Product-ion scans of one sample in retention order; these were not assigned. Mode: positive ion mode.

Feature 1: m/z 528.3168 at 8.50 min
86.097 18; 91.053 12; 93.071 12; 98.986 12; 104.107 54
125.004 11; 162.943 10; 184.071 30; 185.078 18; 186.078 46
187.901 11; 204.113 13; 210.969 12; 273.980 15; 299.107 11
304.955 11; 310.179 11; 313.275 12; 346.211 14; 357.014 11
392.001 13; 438.799 13; 441.839 16; 448.761 12; 462.769 11
485.268 11; 490.515 14; 528.312 100

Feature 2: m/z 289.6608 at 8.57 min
82.072 49; 83.013 55; 83.088 51; 104.110 51; 115.070 53
121.104 59; 125.000 55; 143.105 51; 163.112 47; 168.040 50
174.143 49; 176.985 49; 181.029 76; 196.928 100; 213.928 51
214.940 78; 231.087 49; 240.100 96; 243.917 81; 252.097 54
252.957 85; 256.005 87; 265.252 51; 270.966 49; 274.024 87
282.017 47; 286.156 55; 288.143 58

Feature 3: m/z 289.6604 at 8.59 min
83.087 27; 86.104 11; 104.107 43; 122.975 17; 123.109 11
124.999 29; 166.027 22; 166.082 10; 183.211 12; 184.077 25
188.929 15; 194.025 11; 196.932 21; 206.930 14; 210.962 12
214.946 12; 224.105 10; 237.993 15; 238.996 12; 240.101 100
246.093 13; 247.243 22; 252.958 38; 256.004 36; 270.969 22
274.017 21; 277.153 14; 278.153 10

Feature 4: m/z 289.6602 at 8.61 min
95.087 20; 97.100 10; 104.107 37; 109.106 10; 125.000 9
139.111 9; 157.019 17; 166.025 12; 178.918 17; 181.024 9
184.075 74; 192.959 9; 196.929 15; 206.934 13; 214.940 13
218.126 9; 232.945 9; 237.829 8; 237.991 32; 240.102 100
241.104 9; 254.015 9; 256.002 48; 270.973 13; 273.001 11
274.013 19; 280.136 14; 288.148 16

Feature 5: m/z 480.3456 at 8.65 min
86.097 12; 104.108 86; 105.112 6; 125.001 26; 166.064 6
181.026 9; 184.074 38; 240.102 9; 339.289 7; 478.285 3
480.345 100

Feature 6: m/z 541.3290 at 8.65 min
86.097 17; 104.108 100; 105.109 5; 146.981 12; 162.946 5
181.029 4; 184.076 21; 212.056 6; 254.998 5; 321.209 5
339.220 5; 339.291 24; 340.293 8; 441.237 6; 485.262 81
486.273 9; 487.271 5; 498.502 5; 504.344 12; 505.340 5
506.032 4; 507.498 8; 508.003 5; 511.792 5; 512.790 5
538.341 10; 539.355 6; 541.328 81

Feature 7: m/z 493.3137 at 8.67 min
86.098 5; 89.061 3; 104.109 17; 125.001 15; 184.074 100
185.081 4; 478.331 6; 493.315 97

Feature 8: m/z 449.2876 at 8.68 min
84.999 3; 99.082 3; 105.031 3; 115.074 3; 164.928 4
183.051 3; 197.013 3; 203.147 3; 209.084 2; 214.961 3
229.141 3; 278.883 3; 281.167 4; 288.285 3; 288.958 3
318.160 4; 328.141 3; 341.103 3; 352.011 3; 371.171 3
373.062 3; 376.913 3; 384.880 3; 412.264 3; 429.032 4
436.007 4; 437.212 3; 449.289 100

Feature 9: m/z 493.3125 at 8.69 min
86.099 15; 104.109 25; 105.107 3; 125.000 24; 166.067 4
184.074 100; 193.044 3; 271.185 4; 475.210 3; 478.328 8
493.314 42

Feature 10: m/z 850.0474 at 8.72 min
86.097 4; 104.109 16; 133.079 4; 225.928 4; 226.914 5
227.954 5; 236.964 4; 251.926 5; 252.973 5; 267.191 4
296.919 5; 305.763 5; 307.001 4; 312.843 4; 335.946 4
391.933 4; 410.694 5; 482.978 4; 501.079 5; 517.262 4
536.904 5; 543.940 5; 675.972 11; 677.010 5; 762.095 5
808.003 100; 809.019 7; 850.039 8

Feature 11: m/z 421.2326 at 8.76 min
113.059 5; 141.050 4; 145.052 4; 146.980 11; 183.085 5
184.076 10; 190.061 5; 198.968 5; 232.134 7; 271.090 5
321.151 12; 324.117 6; 327.124 4; 333.172 5; 337.209 7
338.887 4; 341.263 9; 342.175 4; 358.174 4; 360.315 5
373.146 6; 381.139 5; 401.118 5; 401.276 6; 402.918 6
419.184 22; 419.249 10; 421.230 100

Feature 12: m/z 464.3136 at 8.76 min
84.082 6; 87.044 8; 89.059 8; 97.069 9; 98.987 6
104.110 6; 137.136 8; 155.013 8; 178.980 6; 189.914 6
198.057 6; 218.111 6; 224.993 6; 251.128 6; 292.269 5
292.304 42; 293.305 16; 310.313 22; 311.314 9; 321.929 6
351.954 6; 363.171 13; 395.196 6; 440.164 9; 446.297 12
454.239 6; 462.234 6; 464.312 100

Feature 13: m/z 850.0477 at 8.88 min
104.109 8; 117.962 4; 133.089 4; 155.984 5; 177.111 4
184.073 6; 197.091 5; 199.093 4; 210.915 4; 221.140 4
227.927 4; 236.957 5; 245.944 5; 248.921 6; 265.135 4
269.936 5; 330.856 4; 361.159 5; 369.913 4; 471.956 4
521.957 4; 525.608 4; 611.441 4; 675.977 6; 808.004 100
809.002 10; 810.005 14; 850.039 17

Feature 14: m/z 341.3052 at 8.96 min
77.006 6; 81.070 4; 97.104 5; 106.033 5; 113.135 7
114.948 5; 122.103 5; 125.000 8; 145.124 5; 155.069 6
171.011 5; 176.914 5; 185.023 6; 191.181 5; 203.020 5
207.050 4; 211.099 5; 216.820 5; 227.093 7; 251.075 14
257.056 5; 283.136 5; 301.141 100; 302.149 15; 323.269 5
339.234 5; 339.355 8; 341.306 55

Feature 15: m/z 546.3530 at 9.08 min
103.075 6; 104.109 6; 115.960 3; 146.983 28; 166.068 3
177.113 4; 184.036 3; 184.075 19; 202.117 3; 203.048 3
209.080 3; 249.105 4; 267.270 3; 322.069 4; 341.303 31
342.314 5; 343.323 4; 377.144 4; 412.860 3; 487.282 26
487.329 3; 488.280 8; 511.530 3; 526.995 3; 543.352 9
543.846 8; 544.346 6; 546.350 100

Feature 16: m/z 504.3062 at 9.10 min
99.085 2; 136.932 4; 148.086 2; 163.975 2; 176.051 2
195.004 7; 207.044 2; 218.906 2; 246.125 2; 266.860 2
308.948 3; 341.305 20; 342.310 8; 343.206 2; 381.295 2
409.295 2; 443.255 22; 444.265 5; 445.246 3; 459.210 3
460.214 4; 461.203 3; 461.264 53; 462.268 17; 463.278 4
479.781 3; 502.306 2; 504.306 100

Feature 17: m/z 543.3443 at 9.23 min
86.098 9; 104.108 68; 105.112 4; 146.983 16; 162.949 7
180.962 3; 184.074 8; 210.970 4; 341.306 12; 487.280 80
488.282 10; 506.362 5; 513.802 3; 543.344 100

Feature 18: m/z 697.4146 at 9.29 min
81.069 4; 89.060 10; 123.043 4; 129.094 6; 133.085 10
147.101 10; 170.060 5; 173.116 6; 184.076 12; 185.078 4
205.194 5; 206.144 4; 216.057 4; 218.152 4; 228.123 4
229.106 5; 249.174 4; 253.088 4; 288.145 5; 309.250 5
323.065 5; 353.202 4; 369.213 5; 375.252 6; 543.344 5
693.463 5; 694.759 4; 697.410 100

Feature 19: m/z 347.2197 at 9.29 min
77.014 3; 109.074 4; 125.002 5; 126.969 5; 136.934 6
140.045 5; 151.060 3; 153.024 5; 174.957 4; 179.114 4
179.146 34; 180.966 4; 184.075 4; 217.066 5; 226.139 4
228.081 5; 239.051 5; 240.099 4; 244.830 4; 247.079 3
251.040 3; 299.676 4; 299.718 6; 311.091 5; 323.079 3
325.163 3; 345.078 5; 347.220 100

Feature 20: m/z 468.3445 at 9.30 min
75.046 13; 89.061 6; 98.985 14; 111.116 4; 141.092 4
142.028 6; 173.019 7; 195.098 5; 270.016 4; 283.187 4
321.134 5; 323.230 5; 327.325 22; 375.246 5; 407.285 7
408.296 6; 412.479 4; 425.303 88; 425.359 4; 426.284 4
426.318 13; 427.305 4; 443.696 4; 450.331 33; 451.344 10
465.781 4; 466.312 4; 468.344 100

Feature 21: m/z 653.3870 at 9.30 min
89.062 8; 133.088 3; 134.086 3; 136.921 3; 143.105 3
144.097 4; 152.037 3; 162.104 3; 184.076 5; 191.129 3
281.889 3; 311.217 3; 319.177 4; 321.061 3; 388.169 3
393.216 3; 458.261 4; 498.164 3; 502.308 4; 523.323 3
557.157 3; 581.316 3; 592.456 4; 597.269 3; 598.295 3
649.927 3; 650.427 6; 653.388 100

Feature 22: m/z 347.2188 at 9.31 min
95.091 7; 113.081 8; 122.100 7; 123.082 13; 131.002 4
139.091 9; 141.025 9; 149.011 5; 179.147 24; 195.860 7
199.149 6; 204.165 6; 223.093 7; 239.041 9; 242.924 7
247.079 6; 248.926 7; 291.191 8; 305.125 4; 311.019 7
311.063 6; 311.240 5; 325.152 4; 329.281 4; 345.143 3
345.177 4; 345.252 6; 347.220 100

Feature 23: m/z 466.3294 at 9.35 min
123.043 4; 136.016 3; 142.026 7; 143.025 4; 151.009 3
155.010 12; 241.104 3; 294.315 100; 295.320 16; 296.329 5
312.326 23; 313.335 8; 355.271 3; 359.156 7; 392.291 14
423.283 4; 441.203 3; 448.320 14; 449.317 4; 466.329 94

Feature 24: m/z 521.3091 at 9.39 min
104.107 32; 125.002 10; 184.075 100; 185.078 5; 341.306 3
506.366 5; 521.309 61

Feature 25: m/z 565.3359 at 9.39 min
97.105 6; 101.061 6; 133.088 10; 147.104 7; 152.057 5
156.964 5; 163.116 6; 173.083 5; 184.072 15; 187.115 5
192.957 5; 205.147 10; 220.160 5; 221.135 5; 251.154 5
277.165 5; 297.132 6; 340.041 6; 458.272 5; 485.203 5
488.039 5; 505.116 6; 507.462 5; 553.489 6; 562.340 8
562.393 10; 563.395 11; 565.336 100

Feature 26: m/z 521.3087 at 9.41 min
86.096 4; 104.108 37; 125.002 13; 166.064 3; 184.074 100
185.081 3; 258.108 4; 506.357 4; 521.306 43

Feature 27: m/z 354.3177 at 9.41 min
75.030 23; 79.023 28; 89.044 15; 89.062 18; 99.061 17
101.042 37; 118.087 21; 125.134 14; 133.070 16; 135.086 15
153.170 13; 168.977 14; 183.161 15; 202.176 13; 213.170 14
219.789 14; 230.140 13; 236.994 13; 284.176 16; 296.283 15
313.300 45; 321.235 15; 325.172 19; 331.302 80; 332.301 50
334.050 13; 349.313 28; 354.322 100

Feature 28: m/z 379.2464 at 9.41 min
95.087 10; 99.991 8; 107.051 10; 109.100 12; 138.062 9
141.021 9; 158.073 8; 169.006 8; 184.077 8; 195.097 8
195.124 10; 197.077 8; 213.937 8; 216.997 12; 248.252 8
259.070 11; 263.796 9; 264.265 16; 265.271 14; 268.922 8
293.163 10; 303.679 9; 315.161 9; 320.867 8; 331.694 11
347.260 11; 366.655 9; 379.247 100

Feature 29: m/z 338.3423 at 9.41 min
84.084 14; 90.981 13; 97.102 24; 111.114 15; 114.093 35
117.069 24; 123.118 14; 124.991 15; 145.103 16; 177.035 19
177.164 15; 181.025 13; 184.173 14; 221.078 13; 231.981 15
259.121 14; 261.225 14; 270.052 14; 289.167 15; 293.166 13
296.299 14; 303.308 14; 317.138 15; 319.672 16; 322.323 19
329.154 21; 336.327 14; 338.341 100

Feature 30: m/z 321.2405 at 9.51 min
78.873 8; 84.959 7; 123.084 6; 125.957 4; 130.152 9
142.079 8; 162.943 7; 177.088 5; 182.879 4; 183.993 5
184.073 5; 217.094 4; 223.094 5; 226.981 4; 235.121 7
247.964 7; 248.223 5; 255.941 9; 263.090 6; 263.237 7
279.070 5; 281.241 5; 284.866 4; 287.263 5; 306.142 7
319.132 6; 319.229 17; 321.241 100

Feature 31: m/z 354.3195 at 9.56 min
75.027 10; 76.026 9; 77.007 30; 83.011 10; 111.061 9
117.052 11; 117.076 12; 128.986 10; 145.104 18; 147.083 10
148.958 9; 150.973 10; 210.016 10; 211.067 10; 223.088 9
223.122 9; 230.139 14; 269.084 10; 281.003 10; 283.092 13
290.892 10; 307.182 10; 313.297 22; 329.306 12; 331.307 100
332.309 37; 352.150 15; 354.316 39

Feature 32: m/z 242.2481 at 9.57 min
88.077 6; 111.084 2; 137.094 2; 145.065 3; 145.102 3
172.116 3; 174.018 3; 174.985 3; 183.058 4; 186.185 2
203.026 2; 207.033 3; 225.103 2; 242.249 100

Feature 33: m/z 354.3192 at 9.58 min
75.027 36; 77.007 10; 78.004 10; 95.015 11; 97.101 15
99.064 14; 108.055 11; 113.080 17; 117.074 10; 118.072 11
130.072 9; 135.088 14; 149.099 10; 164.057 11; 167.109 10
167.121 10; 198.971 10; 199.846 10; 211.073 14; 255.116 9
281.145 9; 312.133 10; 313.293 20; 331.265 17; 331.301 100
332.296 40; 349.316 22; 354.320 30

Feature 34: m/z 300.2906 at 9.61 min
85.070 17; 85.103 21; 97.103 13; 99.087 11; 111.117 11
123.125 15; 133.099 11; 136.933 11; 139.148 10; 145.102 23
152.059 11; 154.109 10; 154.136 13; 161.128 16; 163.950 13
184.975 18; 190.981 11; 224.081 11; 238.108 13; 239.080 11
239.239 17; 245.228 10; 253.254 15; 257.950 14; 258.870 13
281.264 10; 282.281 13; 300.294 100

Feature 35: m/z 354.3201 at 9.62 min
85.048 10; 85.103 12; 95.087 10; 111.120 13; 113.044 9
121.071 10; 131.080 10; 145.100 12; 147.081 18; 148.901 9
247.209 15; 252.285 9; 258.066 12; 261.119 18; 279.150 10
293.096 14; 295.281 17; 297.680 14; 306.679 12; 313.291 47
318.223 12; 323.251 11; 331.305 100; 332.307 27; 336.223 14
349.314 12; 350.317 11; 354.320 39

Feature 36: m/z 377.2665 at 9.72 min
95.085 4; 100.075 2; 101.080 2; 131.002 7; 135.120 2
149.061 3; 170.991 3; 174.012 4; 178.028 2; 186.069 3
195.068 3; 209.032 4; 209.076 3; 209.140 3; 214.999 3
215.101 3; 218.996 4; 237.104 2; 245.219 3; 253.964 3
264.276 11; 264.928 3; 311.121 3; 316.944 2; 332.159 2
336.720 3; 351.179 3; 377.267 100

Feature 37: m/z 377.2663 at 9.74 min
100.077 12; 109.101 9; 123.078 7; 131.086 9; 137.093 9
145.106 7; 179.979 9; 182.997 10; 189.042 7; 207.035 8
227.172 9; 235.077 8; 247.089 12; 249.176 7; 261.156 9
262.835 7; 264.265 9; 270.945 6; 286.205 7; 291.028 9
291.205 8; 318.844 8; 328.869 7; 350.211 7; 352.192 7
357.178 9; 375.154 8; 377.262 100

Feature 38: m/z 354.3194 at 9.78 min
77.008 18; 83.087 8; 99.066 12; 111.061 9; 113.078 15
127.094 9; 135.041 8; 135.079 9; 150.060 10; 151.145 9
167.179 10; 209.085 9; 230.146 8; 239.223 11; 245.222 14
250.251 12; 253.283 9; 263.241 12; 279.151 10; 287.243 9
313.290 46; 318.213 25; 331.307 100; 332.301 19; 336.216 14
338.275 16; 350.980 8; 354.322 38

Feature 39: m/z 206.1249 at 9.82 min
81.073 31; 107.972 7; 116.962 19; 122.976 11; 128.964 15
130.960 9; 133.101 12; 134.972 10; 135.121 9; 138.972 9
144.079 12; 145.019 10; 146.978 23; 155.150 12; 161.109 10
163.113 9; 164.984 100; 165.984 10; 166.988 14; 167.138 9
169.016 7; 175.056 10; 181.161 6; 193.155 10; 195.138 6
196.005 10; 203.144 16

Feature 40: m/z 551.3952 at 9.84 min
89.058 3; 104.109 3; 112.029 6; 131.003 14; 133.105 3
149.010 4; 167.057 3; 184.074 29; 197.082 3; 206.124 5
263.245 7; 319.196 19; 320.196 4; 337.204 17; 338.291 3
341.201 3; 374.258 100; 374.760 62; 375.261 13; 375.762 3
376.260 6; 376.756 3; 377.273 4; 551.392 4

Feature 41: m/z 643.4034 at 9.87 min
85.066 23; 122.068 7; 129.091 8; 133.085 7; 143.104 7
145.127 6; 184.072 11; 191.130 11; 209.089 7; 246.142 7
249.150 7; 259.153 6; 267.170 8; 302.244 8; 304.191 8
325.206 15; 341.179 100; 342.180 23; 359.191 16; 365.132 8
365.178 16; 367.136 7; 367.265 15; 485.731 7; 560.671 8
606.370 7; 640.426 7; 641.417 17

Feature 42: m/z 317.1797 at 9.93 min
82.946 6; 96.088 7; 97.969 7; 110.976 7; 116.070 6
123.120 8; 124.009 9; 141.027 8; 143.088 9; 149.063 6
160.995 6; 177.992 7; 179.084 6; 183.112 6; 187.079 7
191.144 6; 198.122 6; 223.063 5; 256.073 7; 257.072 7
279.177 8; 279.229 12; 292.677 8; 299.246 6; 301.226 6
303.171 6; 315.176 5; 317.177 100

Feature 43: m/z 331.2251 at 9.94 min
82.022 7; 90.055 5; 98.105 5; 99.081 6; 123.045 5
144.970 5; 145.097 5; 149.023 8; 165.093 6; 165.113 5
182.979 6; 183.058 13; 184.073 8; 185.014 5; 191.050 6
200.857 5; 201.988 7; 209.123 7; 211.149 7; 213.172 7
241.050 5; 257.124 6; 282.040 7; 283.877 7; 291.074 6
304.266 9; 314.989 5; 331.227 100

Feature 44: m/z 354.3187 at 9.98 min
75.030 22; 77.004 11; 79.022 11; 89.045 11; 95.017 30
99.109 12; 102.946 10; 103.054 18; 111.063 14; 117.074 23
131.089 35; 149.102 16; 180.034 11; 188.087 15; 192.182 12
221.124 10; 231.073 15; 313.292 26; 315.283 13; 317.181 13
331.262 22; 331.304 100; 332.300 22; 335.198 14; 349.316 16
350.318 10; 352.321 14; 354.318 39

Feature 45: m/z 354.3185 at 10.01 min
77.006 10; 83.118 6; 91.059 7; 95.018 6; 112.066 6
113.080 9; 117.074 11; 129.072 11; 131.093 10; 147.086 15
147.119 6; 165.130 6; 179.001 7; 197.078 6; 212.093 6
220.170 8; 221.152 7; 295.279 9; 298.202 6; 303.198 7
313.296 38; 314.303 11; 315.284 6; 331.303 100; 332.307 15
332.763 10; 335.298 6; 354.317 36

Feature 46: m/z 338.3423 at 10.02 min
79.056 12; 83.086 22; 85.101 14; 97.105 18; 111.083 18
114.094 13; 116.113 20; 125.096 29; 139.111 20; 141.165 13
149.135 15; 156.140 17; 164.103 13; 176.084 15; 178.166 16
179.067 14; 265.249 18; 278.243 31; 287.116 14; 293.245 16
293.749 26; 296.061 15; 296.185 21; 304.691 32; 307.044 16
317.200 14; 321.319 20; 338.341 100

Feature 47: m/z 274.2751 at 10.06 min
145.017 21; 160.001 17; 166.986 19; 197.137 19; 231.140 16
231.949 19; 239.124 11; 255.036 16; 256.263 100; 256.770 8
260.145 15; 263.049 23; 265.156 6

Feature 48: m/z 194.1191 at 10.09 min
108.971 7; 115.008 9; 116.988 14; 123.075 14; 128.985 16
135.046 91; 150.000 12; 152.905 10; 170.948 10; 175.080 13
194.119 100

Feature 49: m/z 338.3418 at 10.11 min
83.084 13; 95.086 9; 97.067 14; 97.103 14; 98.104 8
109.105 13; 111.083 15; 115.073 7; 139.111 9; 149.132 8
156.135 8; 169.063 8; 183.062 7; 183.149 9; 208.902 10
209.078 11; 220.063 11; 221.921 7; 239.156 7; 249.185 7
278.248 7; 279.263 8; 280.056 9; 303.310 10; 311.186 13
321.314 9; 329.215 9; 338.340 100

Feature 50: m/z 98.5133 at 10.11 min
82.998 21; 87.005 100; 88.007 39; 96.011 17; 97.011 71

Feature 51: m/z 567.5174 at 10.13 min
95.088 3; 109.104 3; 121.102 5; 123.041 5; 131.090 5
133.088 2; 181.083 3; 184.074 6; 199.030 2; 213.039 5
281.187 2; 295.211 7; 297.229 3; 310.167 3; 311.158 6
311.191 7; 313.306 4; 317.181 3; 327.161 5; 328.174 4
329.161 11; 335.197 3; 346.211 3; 549.495 5; 550.506 3
564.276 4; 565.333 17; 567.517 100

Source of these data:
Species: Mus musculus
Instrument: maXis 4G
Preparation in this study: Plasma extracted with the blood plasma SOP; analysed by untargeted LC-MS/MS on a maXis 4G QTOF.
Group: germ-free mouse
Title: Nobel twin study blood plasma
